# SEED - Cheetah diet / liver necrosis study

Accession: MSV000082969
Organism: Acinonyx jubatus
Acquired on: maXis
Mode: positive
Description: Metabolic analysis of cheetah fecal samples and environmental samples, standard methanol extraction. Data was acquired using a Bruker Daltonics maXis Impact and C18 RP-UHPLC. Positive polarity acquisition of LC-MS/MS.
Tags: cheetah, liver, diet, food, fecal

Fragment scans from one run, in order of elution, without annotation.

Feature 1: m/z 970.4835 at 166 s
strong (>30%): 699.3330 798.3971 799.3994
medium (5-30%): 569.2243 586.2496 682.3116 685.3141 700.3353 781.3682 970.4816

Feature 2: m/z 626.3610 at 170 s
strong (>30%): 623.0298 624.0341
medium (5-30%): 228.1353 478.9871 541.0085 626.3585
weak (<5%): 187.1094 200.1418 477.9962 559.0200

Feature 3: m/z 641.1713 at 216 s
strong (>30%): 181.0502
medium (5-30%): 167.0708 182.0538 185.1283 209.0817 242.1499
weak (<5%): 157.1329 177.0560 298.2107 525.3386

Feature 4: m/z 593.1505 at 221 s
strong (>30%): 181.0501
medium (5-30%): 120.0822 137.0604 151.0386 167.0700 179.0714 185.1310
weak (<5%): 169.1033 182.0560 263.1359

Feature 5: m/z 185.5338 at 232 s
strong (>30%): 156.0157 165.0205 174.0263
medium (5-30%): 84.9611 115.0567 118.0427 147.0097 152.0660 153.0683 181.0668

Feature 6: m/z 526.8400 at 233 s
strong (>30%): 255.0659 274.0394 277.0476 283.0441
medium (5-30%): 256.0711 275.0421 284.0475 293.0122 311.0229 329.0350

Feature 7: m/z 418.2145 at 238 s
strong (>30%): 294.1365
medium (5-30%): 120.0815 249.1417 295.1389 296.1434
weak (<5%): 121.0876

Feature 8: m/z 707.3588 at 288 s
strong (>30%): 707.3630
weak (<5%): 355.2639 356.2638 362.1749 431.2863 645.0122

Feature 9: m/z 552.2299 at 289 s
strong (>30%): 395.2273 413.2378 431.2511 493.1931 511.2041
medium (5-30%): 355.2604 396.2332 414.2423 494.1974 512.2080

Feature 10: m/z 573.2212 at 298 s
strong (>30%): 448.1382 449.1444
medium (5-30%): 164.9199 166.0866 283.0597 284.0704 395.2318 493.1975 529.2189 571.2588

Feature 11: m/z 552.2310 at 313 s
strong (>30%): 395.2262 413.2383 431.2491 493.1948 511.2037 529.2145
medium (5-30%): 414.2405 494.1967 512.2050 530.2195

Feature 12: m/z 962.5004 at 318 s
strong (>30%): 489.1190 507.1378

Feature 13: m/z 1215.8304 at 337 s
strong (>30%): 821.5235 822.5258 823.5379 824.5417
medium (5-30%): 819.5119 820.5109 825.5403
weak (<5%): 435.2506 826.5425

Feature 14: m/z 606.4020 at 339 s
strong (>30%): 309.2583 355.2631 392.2477 392.7491 401.2529 401.7545 410.2584
medium (5-30%): 373.2739 410.7600 447.2428

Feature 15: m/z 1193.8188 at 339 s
strong (>30%): 413.2672
medium (5-30%): 414.2707 605.3965 605.8986 803.5429 804.5460
weak (<5%): 415.2737 431.2776 606.3998 805.5483

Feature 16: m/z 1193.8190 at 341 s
strong (>30%): 413.2671
medium (5-30%): 414.2707 803.5430 804.5457
weak (<5%): 415.2731 431.2774 605.3966 605.8986

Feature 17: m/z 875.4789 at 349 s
strong (>30%): 875.4766
weak (<5%): 437.1826

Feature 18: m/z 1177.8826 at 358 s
strong (>30%): 357.2795
medium (5-30%): 339.2688 358.2827 375.2899 376.2934 785.5919 786.5953
weak (<5%): 359.2862 767.5826 787.5993

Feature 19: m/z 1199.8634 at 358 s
strong (>30%): 415.2824
medium (5-30%): 416.2860 433.2928 807.5732 808.5771
weak (<5%): 357.2796 417.2892 434.2965 608.4200 809.5811

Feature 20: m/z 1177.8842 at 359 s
strong (>30%): 357.2798 358.2830
medium (5-30%): 339.2693 375.2900 376.2934 785.5923 786.5957
weak (<5%): 359.2862 393.3004 767.5823

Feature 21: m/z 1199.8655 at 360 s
strong (>30%): 413.2668 415.2823
medium (5-30%): 414.2704 416.2860 433.2931 807.5739 808.5765
weak (<5%): 357.2798 417.2885 434.2962

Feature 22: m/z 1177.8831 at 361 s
strong (>30%): 357.2795
medium (5-30%): 339.2689 355.2639 358.2828 373.2741 375.2895 785.5907
weak (<5%): 359.2864 376.2932 786.5952

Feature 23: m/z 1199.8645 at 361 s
strong (>30%): 413.2665 414.2707 415.2820
medium (5-30%): 416.2862 433.2924 807.5739
weak (<5%): 417.2870 805.5534 808.5746

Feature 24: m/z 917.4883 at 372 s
strong (>30%): 917.4852
weak (<5%): 443.1224

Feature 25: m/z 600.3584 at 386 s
strong (>30%): 577.3421 595.3504
medium (5-30%): 559.3309 560.3358 578.3445 579.3445 596.3554
weak (<5%): 498.3629

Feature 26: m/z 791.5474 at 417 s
strong (>30%): 415.2528 433.2639 451.2742 791.5521
medium (5-30%): 397.2400 398.2557 416.2566 434.2655 452.2805 453.2739

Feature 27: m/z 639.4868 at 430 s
strong (>30%): 339.2215 357.2311 358.2363 375.2414
medium (5-30%): 321.2079 340.2250 341.2269 345.2376 376.2458 639.4850

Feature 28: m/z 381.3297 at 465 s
strong (>30%): 129.0478 381.3304
medium (5-30%): 111.0383 127.0348 145.0422 363.3217 364.3233 365.2960
weak (<5%): 347.2824 366.3073

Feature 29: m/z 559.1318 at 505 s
strong (>30%): 559.1296
medium (5-30%): 225.0600 357.0655
weak (<5%): 223.0654 224.0617 226.0458 299.0644 301.0595 355.0714 356.0750

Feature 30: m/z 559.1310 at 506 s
strong (>30%): 559.1295
medium (5-30%): 223.0648 225.0594 287.0064 356.0715 357.0685
weak (<5%): 227.0414 281.0511 299.0731 300.0601
